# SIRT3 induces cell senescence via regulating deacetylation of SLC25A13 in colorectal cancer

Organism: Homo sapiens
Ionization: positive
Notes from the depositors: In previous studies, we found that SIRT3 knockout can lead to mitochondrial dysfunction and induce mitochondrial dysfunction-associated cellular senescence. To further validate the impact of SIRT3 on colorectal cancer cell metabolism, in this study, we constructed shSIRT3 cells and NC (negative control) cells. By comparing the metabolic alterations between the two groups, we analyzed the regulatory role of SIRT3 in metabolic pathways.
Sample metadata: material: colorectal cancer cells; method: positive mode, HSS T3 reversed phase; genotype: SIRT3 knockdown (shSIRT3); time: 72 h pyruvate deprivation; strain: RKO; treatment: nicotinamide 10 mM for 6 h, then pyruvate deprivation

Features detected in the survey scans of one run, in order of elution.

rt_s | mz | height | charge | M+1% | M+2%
730 | 141.983 | 1.6e6 | - | - | -
730 | 307.261 | 1.1e6 | - | - | -
730 | 90.507 | 1.0e6 | - | - | -
730 | 454.314 | 9.7e5 | - | - | -
730 | 436.353 | 8.7e5 | - | - | -
730 | 147.085 | 5.4e5 | - | - | -
730 | 111.519 | 5.3e5 | - | - | -
730 | 706.568 | 5.2e5 | - | - | -
730 | 405.328 | 4.1e5 | - | - | -
731 | 329.268 | 4.6e6 | - | - | -
731 | 272.199 | 3.9e6 | - | - | -
731 | 836.539 | 3.9e6 | 1 | 55 | 20
731 | 524.368 | 3.7e6 | - | - | -
731 | 752.553 | 2.7e6 | - | - | -
731 | 676.543 | 2.6e6 | - | - | -
731 | 184.072 | 2.2e6 | - | - | -
731 | 804.549 | 1.8e6 | 1 | 54 | -
731 | 751.540 | 1.7e6 | - | - | -
731 | 111.522 | 1.4e6 | - | - | -
731 | 743.538 | 1.1e6 | - | - | -
731 | 690.538 | 1.1e6 | - | - | -
731 | 271.286 | 9.4e5 | - | - | -
731 | 224.127 | 9.4e5 | - | - | -
731 | 81.617 | 9.3e5 | - | - | -
731 | 296.257 | 9.2e5 | - | - | -
731 | 776.550 | 9.2e5 | - | - | -
731 | 113.016 | 9.1e5 | - | - | -
731 | 790.569 | 8.7e5 | - | - | -
731 | 729.556 | 7.2e5 | - | - | -
731 | 552.400 | 6.0e5 | - | - | -
731 | 99.512 | 5.7e5 | - | - | -
731 | 764.554 | 5.2e5 | - | - | -
731 | 785.646 | 5.1e5 | - | - | -
731 | 81.729 | 5.0e5 | - | - | -
731 | 772.072 | 4.9e5 | - | - | -
731 | 81.616 | 4.7e5 | - | - | -
731 | 407.344 | 4.6e5 | - | - | -
731 | 135.116 | 4.1e5 | - | - | -
731 | 186.980 | 4.1e5 | - | - | -
731 | 757.050 | 3.9e5 | - | - | -
731 | 190.143 | 3.9e5 | - | - | -
731 | 814.681 | 3.9e5 | - | - | -
731 | 369.373 | 3.8e5 | - | - | -
731 | 345.281 | 3.8e5 | - | - | -
731 | 87.622 | 3.1e5 | - | - | -
731 | 754.563 | 3.1e5 | - | - | -
732 | 716.518 | 4.2e6 | 1 | 48 | -
732 | 794.600 | 3.6e6 | 1 | 56 | 24
732 | 255.230 | 3.2e6 | - | - | -
732 | 692.555 | 2.6e6 | 1 | 40 | -
732 | 586.332 | 2.4e6 | 1 | 26 | -
732 | 772.579 | 2.3e6 | - | - | -
732 | 770.600 | 2.2e6 | - | - | -
732 | 792.585 | 2.1e6 | 1 | 78 | -
732 | 96.842 | 1.9e6 | - | - | -
732 | 832.580 | 1.9e6 | 1 | 62 | -
732 | 120.025 | 1.5e6 | - | - | -
732 | 324.324 | 1.5e6 | - | - | -
732 | 836.609 | 1.4e6 | - | - | -
732 | 87.510 | 1.3e6 | - | - | -
732 | 132.531 | 1.2e6 | - | - | -
732 | 336.276 | 1.0e6 | - | - | -
732 | 776.578 | 1.0e6 | 1 | 74 | -
732 | 742.569 | 1.0e6 | 1 | 57 | -
732 | 794.563 | 9.7e5 | - | - | -
732 | 121.023 | 7.4e5 | - | - | -
732 | 510.389 | 7.2e5 | - | - | -
732 | 356.793 | 5.9e5 | - | - | -
732 | 365.297 | 5.4e5 | - | - | -
732 | 674.508 | 5.0e5 | - | - | -
732 | 783.631 | 4.9e5 | - | - | -
732 | 79.836 | 4.3e5 | - | - | -
732 | 809.645 | 3.4e5 | - | - | -
732 | 676.488 | 4.1e6 | 1 | 34 | -
732 | 352.289 | 3.3e6 | 2 | 43 | -
732 | 84.620 | 3.2e6 | - | - | -
732 | 87.399 | 3.0e6 | - | - | -
732 | 810.592 | 2.7e6 | 1 | 42 | -
732 | 351.281 | 2.3e6 | 2 | 56 | -
732 | 716.554 | 2.0e6 | 1 | 56 | -
732 | 424.280 | 1.9e6 | - | - | -
732 | 81.170 | 1.8e6 | - | - | -
732 | 812.611 | 1.8e6 | 1 | 65 | -
732 | 313.272 | 1.7e6 | - | - | -
732 | 84.618 | 1.7e6 | - | - | -
732 | 731.600 | 1.6e6 | - | - | -
732 | 84.284 | 1.5e6 | - | - | -
732 | 78.279 | 1.4e6 | - | - | -
732 | 820.616 | 1.3e6 | - | - | -
732 | 156.990 | 1.1e6 | - | - | -
732 | 792.548 | 1.1e6 | 1 | 58 | -
732 | 722.505 | 1.1e6 | - | - | -
732 | 714.502 | 1.1e6 | 1 | 50 | -
732 | 764.518 | 9.9e5 | - | - | -
732 | 812.539 | 9.0e5 | - | - | -
732 | 87.509 | 8.1e5 | - | - | -
732 | 78.278 | 8.0e5 | - | - | -
732 | 79.841 | 7.0e5 | - | - | -
732 | 790.533 | 6.2e5 | - | - | -
732 | 452.392 | 6.1e5 | - | - | -
732 | 457.348 | 5.7e5 | - | - | -
732 | 673.525 | 5.2e5 | - | - | -
732 | 497.341 | 4.9e5 | - | - | -
732 | 414.428 | 4.9e5 | - | - | -
732 | 733.611 | 4.7e5 | - | - | -
732 | 816.642 | 4.7e5 | - | - | -
732 | 132.035 | 3.9e5 | - | - | -
732 | 78.174 | 3.8e5 | - | - | -
732 | 82.726 | 3.2e5 | - | - | -
733 | 766.532 | 4.6e6 | 1 | 50 | -
733 | 728.518 | 4.2e6 | 1 | 55 | -
733 | 84.507 | 3.8e6 | - | - | -
733 | 750.536 | 3.7e6 | - | - | -
733 | 81.394 | 3.6e6 | - | - | -
733 | 834.595 | 2.7e6 | 1 | 42 | -
733 | 702.537 | 2.6e6 | 1 | 43 | -
733 | 437.371 | 2.3e6 | - | - | -
733 | 679.506 | 2.1e6 | - | - | -
733 | 81.392 | 1.9e6 | - | - | -
733 | 329.770 | 1.8e6 | - | - | -
733 | 688.487 | 1.8e6 | 1 | 46 | -
733 | 87.397 | 1.7e6 | - | - | -
733 | 772.616 | 1.7e6 | 1 | 47 | -
733 | 333.277 | 1.6e6 | - | - | -
733 | 81.505 | 1.5e6 | - | - | -
733 | 774.535 | 1.4e6 | 1 | 53 | -
733 | 689.555 | 1.3e6 | - | - | -
733 | 110.522 | 1.2e6 | - | - | -
733 | 207.016 | 1.2e6 | - | - | -
733 | 753.557 | 1.2e6 | - | - | -
733 | 181.013 | 1.2e6 | - | - | -
733 | 81.168 | 1.0e6 | - | - | -
733 | 84.283 | 9.0e5 | - | - | -
733 | 525.372 | 8.7e5 | - | - | -
733 | 81.504 | 8.7e5 | - | - | -
733 | 818.600 | 8.3e5 | 1 | 64 | -
733 | 356.292 | 7.9e5 | - | - | -
733 | 691.541 | 7.9e5 | - | - | -
733 | 84.731 | 7.5e5 | - | - | -
733 | 650.471 | 6.7e5 | - | - | -
733 | 78.503 | 6.5e5 | - | - | -
733 | 777.554 | 5.9e5 | - | - | -
733 | 78.391 | 5.8e5 | - | - | -
733 | 82.727 | 5.8e5 | - | - | -
733 | 791.572 | 4.9e5 | - | - | -
733 | 738.537 | 4.5e5 | - | - | -
733 | 84.730 | 4.3e5 | - | - | -
733 | 357.801 | 4.2e5 | - | - | -
733 | 442.352 | 4.2e5 | - | - | -
733 | 84.060 | 4.0e5 | - | - | -
733 | 152.056 | 3.9e5 | - | - | -
733 | 86.951 | 3.8e5 | - | - | -
733 | 78.502 | 3.8e5 | - | - | -
734 | 768.548 | 4.7e6 | 1 | 50 | -
734 | 175.122 | 3.8e6 | - | - | -
734 | 342.276 | 3.5e6 | 2 | 54 | -
734 | 690.503 | 3.2e6 | 1 | 41 | 29
734 | 131.533 | 3.2e6 | - | - | -
734 | 279.230 | 2.8e6 | - | - | -
734 | 612.347 | 2.8e6 | 1 | 37 | -
734 | 766.569 | 2.4e6 | 1 | 56 | -
734 | 768.585 | 2.3e6 | 1 | 54 | -
734 | 136.021 | 1.8e6 | - | - | -
734 | 242.153 | 1.6e6 | - | - | -
734 | 729.586 | 1.5e6 | - | - | -
734 | 700.487 | 1.2e6 | 1 | 52 | -
734 | 798.595 | 8.1e5 | - | - | -
734 | 506.358 | 8.0e5 | - | - | -
734 | 813.679 | 8.0e5 | - | - | -
734 | 81.281 | 7.6e5 | - | - | -
734 | 764.592 | 7.5e5 | - | - | -
734 | 496.418 | 7.1e5 | - | - | -
734 | 84.396 | 7.0e5 | - | - | -
734 | 789.544 | 3.9e5 | - | - | -
734 | 662.472 | 3.5e5 | - | - | -
735 | 806.564 | 5.5e6 | 1 | 51 | -
735 | 570.352 | 3.3e6 | 1 | 35 | -
735 | 749.525 | 2.9e6 | - | - | -
735 | 740.517 | 2.3e6 | 1 | 48 | -
735 | 174.127 | 2.3e6 | - | - | -
735 | 702.560 | 2.2e6 | - | - | -
735 | 742.532 | 1.6e6 | - | - | -
735 | 728.554 | 1.5e6 | - | - | -
735 | 774.593 | 1.5e6 | 1 | 56 | -
735 | 773.583 | 1.2e6 | - | - | -
735 | 353.297 | 1.1e6 | 2 | 48 | -
735 | 779.536 | 1.1e6 | - | - | -
735 | 771.604 | 1.1e6 | - | - | -
735 | 462.295 | 9.6e5 | - | - | -
735 | 760.508 | 8.1e5 | - | - | -
735 | 512.501 | 7.5e5 | - | - | -
735 | 270.278 | 7.5e5 | - | - | -
735 | 730.560 | 7.4e5 | - | - | -
735 | 778.570 | 7.3e5 | - | - | -
735 | 312.324 | 7.2e5 | - | - | -
735 | 166.085 | 7.1e5 | - | - | -
735 | 821.619 | 6.5e5 | - | - | -
735 | 677.547 | 5.9e5 | - | - | -
735 | 161.132 | 5.6e5 | - | - | -
735 | 765.522 | 5.5e5 | - | - | -
735 | 862.623 | 5.2e5 | - | - | -
735 | 183.009 | 5.0e5 | - | - | -
735 | 81.280 | 4.5e5 | - | - | -
735 | 723.510 | 4.4e5 | - | - | -
735 | 739.506 | 4.4e5 | - | - | -
735 | 78.390 | 4.0e5 | - | - | -
735 | 89.842 | 3.8e5 | - | - | -
736 | 303.230 | 1.2e6 | - | - | -
736 | 133.075 | 1.1e6 | - | - | -
736 | 795.567 | 6.5e5 | - | - | -
736 | 837.614 | 6.1e5 | - | - | -
736 | 680.510 | 4.8e5 | - | - | -
736 | 714.536 | 4.2e5 | - | - | -
736 | 534.352 | 3.7e5 | - | - | -
736 | 101.071 | 3.6e5 | - | - | -
736 | 688.520 | 3.3e5 | - | - | -
737 | 341.242 | 2.0e6 | - | - | -
737 | 242.246 | 9.2e5 | - | - | -
737 | 366.305 | 4.5e5 | - | - | -
737 | 162.110 | 4.0e5 | - | - | -
738 | 192.083 | 1.2e6 | - | - | -
738 | 271.225 | 1.1e6 | - | - | -
738 | 267.170 | 7.4e5 | - | - | -
738 | 138.102 | 5.8e5 | - | - | -
738 | 700.523 | 5.8e5 | - | - | -
738 | 772.071 | 4.7e5 | - | - | -
738 | 758.058 | 4.6e5 | - | - | -
738 | 761.611 | 4.3e5 | - | - | -
738 | 466.327 | 4.2e5 | - | - | -
738 | 140.027 | 3.6e5 | - | - | -
738 | 800.609 | 3.1e5 | - | - | -
738 | 98.984 | 3.1e5 | - | - | -
738 | 125.090 | 3.3e6 | - | - | -
738 | 228.195 | 2.2e6 | - | - | -
738 | 385.267 | 2.1e6 | - | - | -
738 | 102.128 | 1.5e6 | - | - | -
738 | 244.189 | 1.4e6 | - | - | -
738 | 546.352 | 1.2e6 | - | - | -
738 | 164.143 | 1.2e6 | - | - | -
738 | 149.098 | 5.3e5 | - | - | -
738 | 209.153 | 4.3e5 | - | - | -
738 | 175.147 | 4.1e5 | - | - | -
738 | 628.495 | 3.7e5 | - | - | -
738 | 401.339 | 3.4e5 | - | - | -
738 | 633.451 | 3.3e5 | - | - | -
739 | 226.179 | 1.3e6 | - | - | -
739 | 708.421 | 3.7e5 | - | - | -
739 | 589.425 | 3.4e5 | - | - | -
739 | 842.657 | 3.2e5 | - | - | -
740 | 300.288 | 1.8e6 | - | - | -
740 | 235.168 | 1.4e6 | - | - | -
740 | 172.169 | 5.5e5 | - | - | -
740 | 584.470 | 5.0e5 | - | - | -
740 | 317.282 | 4.3e5 | - | - | -
740 | 263.236 | 3.2e5 | - | - | -
741 | 255.230 | 5.0e6 | 1 | 19 | -
741 | 214.215 | 4.9e6 | - | - | -
741 | 612.347 | 2.6e6 | 1 | 34 | -
741 | 302.213 | 1.3e6 | 1 | 17 | -
741 | 237.220 | 1.3e6 | - | - | -
741 | 345.183 | 6.6e5 | - | - | -
741 | 540.444 | 6.4e5 | - | - | -
741 | 281.246 | 6.2e5 | - | - | -
741 | 147.085 | 6.1e5 | - | - | -
741 | 198.127 | 5.7e5 | - | - | -
741 | 547.355 | 4.1e5 | - | - | -
741 | 124.082 | 3.2e5 | - | - | -
742 | 206.189 | 1.9e6 | - | - | -
742 | 284.293 | 8.0e5 | - | - | -
742 | 176.143 | 4.9e5 | - | - | -
742 | 545.400 | 4.8e5 | - | - | -
743 | 501.374 | 5.8e5 | - | - | -
743 | 510.343 | 4.5e5 | - | - | -
743 | 305.246 | 3.2e5 | - | - | -
744 | 105.042 | 2.7e6 | - | - | -
744 | 96.841 | 1.2e6 | - | - | -
744 | 570.335 | 8.1e5 | - | - | -
744 | 110.522 | 7.7e5 | - | - | -
745 | 476.273 | 6.6e5 | - | - | -
745 | 299.256 | 3.8e5 | - | - | -
745 | 450.295 | 3.7e5 | - | - | -
745 | 339.287 | 2.4e6 | 1 | 19 | -
745 | 258.241 | 1.6e6 | - | - | -
745 | 502.288 | 1.1e6 | - | - | -
745 | 530.320 | 8.8e5 | - | - | -
745 | 457.347 | 4.6e5 | - | - | -
746 | 352.228 | 1.2e6 | - | - | -
746 | 328.319 | 1.2e6 | 1 | 26 | -
746 | 413.264 | 5.4e5 | - | - | -
746 | 370.329 | 4.5e5 | - | - | -
747 | 276.267 | 6.3e5 | - | - | -
748 | 383.202 | 1.8e6 | - | - | -
748 | 102.128 | 1.7e6 | - | - | -
748 | 372.345 | 7.4e5 | - | - | -
748 | 420.312 | 5.8e5 | - | - | -
748 | 147.097 | 5.4e5 | - | - | -
748 | 124.091 | 3.3e5 | - | - | -
750 | 121.028 | 1.9e6 | - | - | -
750 | 272.257 | 1.5e6 | - | - | -
752 | 384.345 | 2.3e6 | 1 | 23 | -
752 | 346.266 | 3.1e5 | - | - | -
753 | 726.501 | 5.3e6 | 1 | 48 | -
753 | 518.319 | 3.5e6 | 1 | 27 | -
753 | 740.552 | 2.7e6 | 1 | 45 | -
753 | 778.532 | 2.1e6 | - | - | -
753 | 830.562 | 1.2e6 | 1 | 45 | -
753 | 802.531 | 1.1e6 | 1 | 41 | -
753 | 86.951 | 1.0e6 | - | - | -
753 | 724.485 | 8.6e5 | 1 | 42 | -
753 | 340.283 | 8.1e5 | - | - | -
753 | 265.251 | 8.1e5 | - | - | -
753 | 383.329 | 7.2e5 | 1 | 38 | -
753 | 776.517 | 7.0e5 | 1 | 48 | -
753 | 816.583 | 6.4e5 | 1 | 47 | -
753 | 725.553 | 6.0e5 | - | - | -
753 | 828.546 | 6.0e5 | 1 | 55 | -
753 | 698.470 | 5.9e5 | - | - | -
753 | 768.490 | 5.4e5 | - | - | -
753 | 83.836 | 5.3e5 | - | - | -
753 | 714.537 | 4.9e5 | - | - | -
753 | 86.949 | 4.9e5 | - | - | -
753 | 796.519 | 4.7e5 | - | - | -
753 | 89.841 | 4.6e5 | - | - | -
753 | 87.062 | 4.5e5 | - | - | -
753 | 738.536 | 3.9e5 | - | - | -
753 | 697.521 | 3.5e5 | - | - | -
753 | 531.323 | 3.4e5 | - | - | -
753 | 856.577 | 3.4e5 | 1 | 64 | -
753 | 772.517 | 3.4e5 | - | - | -
753 | 751.504 | 3.3e5 | - | - | -
753 | 750.499 | 4.2e5 | - | - | -
754 | 742.473 | 3.4e5 | - | - | -
755 | 283.262 | 3.3e6 | 1 | 15 | -
755 | 134.096 | 7.9e5 | - | - | -
755 | 128.107 | 6.6e5 | - | - | -
755 | 324.288 | 3.6e5 | - | - | -
756 | 298.272 | 3.7e6 | 1 | 18 | -
756 | 214.215 | 1.1e6 | - | - | -
756 | 296.257 | 1.0e6 | - | - | -
756 | 162.110 | 3.6e5 | - | - | -
758 | 352.228 | 1.3e6 | 1 | 24 | -
758 | 299.257 | 5.2e5 | - | - | -
759 | 311.304 | 1.1e6 | 1 | 22 | -
759 | 466.327 | 9.8e5 | 1 | 32 | -
759 | 314.304 | 3.2e5 | - | - | -
761 | 109.022 | 4.5e6 | 1 | 10 | 7
761 | 228.231 | 3.7e6 | 1 | 16 | -
761 | 88.076 | 1.8e6 | - | - | -
761 | 425.212 | 1.6e6 | - | - | -
761 | 340.355 | 1.5e6 | 1 | 20 | -
761 | 169.976 | 1.5e6 | - | - | -
761 | 110.520 | 1.1e6 | - | - | -
761 | 94.045 | 7.1e5 | - | - | -
761 | 97.514 | 6.2e5 | - | - | -
761 | 724.485 | 5.5e5 | - | - | -
761 | 108.023 | 4.3e5 | - | - | -
761 | 90.091 | 4.3e5 | - | - | -
761 | 111.522 | 3.8e5 | - | - | -
762 | 110.522 | 5.5e6 | - | - | -
762 | 138.995 | 2.7e6 | - | - | -
762 | 223.987 | 2.5e6 | - | - | -
762 | 130.533 | 2.5e6 | - | - | -
762 | 770.505 | 1.5e6 | 1 | 43 | -
762 | 407.754 | 1.4e6 | 2 | 50 | -
762 | 163.990 | 1.4e6 | - | - | -
762 | 196.016 | 1.4e6 | - | - | -
762 | 224.011 | 1.2e6 | - | - | -
762 | 113.963 | 1.2e6 | - | - | -
762 | 130.521 | 9.6e5 | - | - | -
762 | 771.569 | 9.2e5 | 2 | 70 | -
762 | 110.518 | 9.2e5 | - | - | -
762 | 141.958 | 8.6e5 | - | - | -
762 | 162.127 | 8.5e5 | - | - | -
762 | 165.982 | 8.0e5 | - | - | -
762 | 152.994 | 7.9e5 | - | - | -
762 | 783.064 | 7.6e5 | - | - | -
762 | 180.989 | 7.5e5 | - | - | -
762 | 420.761 | 7.0e5 | 2 | 59 | -
762 | 393.738 | 6.9e5 | - | - | -
762 | 178.990 | 6.4e5 | - | - | -
762 | 768.040 | 5.4e5 | - | - | -
762 | 850.549 | 5.2e5 | - | - | -
762 | 203.021 | 5.1e5 | - | - | -
762 | 796.519 | 5.1e5 | - | - | -
762 | 769.048 | 5.0e5 | - | - | -
762 | 348.288 | 4.8e5 | - | - | -
762 | 725.553 | 4.8e5 | - | - | -
762 | 755.032 | 4.6e5 | 1 | 58 | -
762 | 152.056 | 4.5e5 | - | - | -
762 | 221.011 | 4.5e5 | - | - | -
762 | 109.524 | 4.4e5 | - | - | -
762 | 797.525 | 4.1e5 | - | - | -
762 | 476.272 | 4.1e5 | - | - | -
762 | 75.100 | 4.0e5 | - | - | -
762 | 170.984 | 4.0e5 | - | - | -
762 | 790.532 | 3.9e5 | 1 | 69 | -
762 | 88.509 | 3.7e5 | - | - | -
762 | 179.985 | 3.7e5 | - | - | -
762 | 274.273 | 3.6e5 | - | - | -
762 | 406.746 | 3.5e5 | - | - | -
